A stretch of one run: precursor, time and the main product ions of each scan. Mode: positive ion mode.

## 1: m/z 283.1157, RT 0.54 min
62.0833|7
70.0656|12
71.0885|6
84.0806|8
127.0249|7
136.0620|18
182.1193|7
250.1925|7
283.1164|100

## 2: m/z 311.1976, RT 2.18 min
67.0367|5
81.0618|5
93.0898|5
105.0343|6
111.0919|5
123.0447|8
163.8265|5
188.8555|5
201.0545|11
211.1446|12
213.1875|6
222.0666|7
293.0795|6
311.1950|100

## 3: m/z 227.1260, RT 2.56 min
89.9746|6
90.9768|25
98.1359|7
199.0870|83
227.1259|100

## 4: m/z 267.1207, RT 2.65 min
200.1770|2
245.0329|4
267.1207|100

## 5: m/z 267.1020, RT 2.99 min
95.0495|6
107.0493|53
117.0702|6
119.0503|4
131.0494|6
145.0652|18
173.0602|8
179.0859|9
207.0809|22
209.0803|6
210.0674|7
221.0967|30
225.0916|66
226.0945|6
229.9490|5
239.1073|14
249.0912|39
267.0998|100

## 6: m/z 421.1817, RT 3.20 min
117.1260|5
125.0960|9
135.0800|5
159.0688|6
189.1116|7
223.0946|5
233.0764|100
234.0789|8
249.0907|6
251.0870|12
337.1593|6
383.1653|48
401.1743|26

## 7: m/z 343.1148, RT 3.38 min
81.0703|6
107.0491|8
158.0364|5
191.0309|6
239.9240|6
267.1043|6
281.1272|9
325.0747|14
325.1157|15
343.1172|100

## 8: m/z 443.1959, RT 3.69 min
118.0864|3
160.0970|4
241.0750|34
259.0857|100
260.0893|7
277.0966|58
278.0999|3
302.1967|4
443.1961|28

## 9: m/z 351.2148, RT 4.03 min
89.9156|4
140.0710|4
161.9617|5
198.0531|4
234.8064|6
245.3026|5
270.9554|5
333.2029|10
351.2151|100

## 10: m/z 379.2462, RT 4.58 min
72.0811|10
99.8985|3
102.0273|4
135.0806|3
166.0672|3
290.2157|4
344.2598|4
361.2865|12
379.2471|100

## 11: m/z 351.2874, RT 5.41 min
60.0825|5
114.0216|6
237.1101|6
351.2878|100

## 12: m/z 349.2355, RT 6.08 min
54.0473|5
90.0507|5
168.9942|6
269.0310|8
306.1653|5
306.1995|6
349.2354|100

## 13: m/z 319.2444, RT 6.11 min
114.9710|7
162.9888|7
319.2481|100

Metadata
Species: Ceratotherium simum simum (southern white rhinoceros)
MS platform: Q Exactive
Preparation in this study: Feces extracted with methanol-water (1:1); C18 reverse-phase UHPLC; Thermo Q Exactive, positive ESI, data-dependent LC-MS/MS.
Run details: method: C18 reverse phase, positive ESI, Q Exactive; setting: zoo; health: healthy; extract: methanol-water (1:1); material: feces; sex: female; latitude and longitude as deposited: 32.88 N, 117.23 W
Title: SD Zoo - Rhino fecal samples 2019
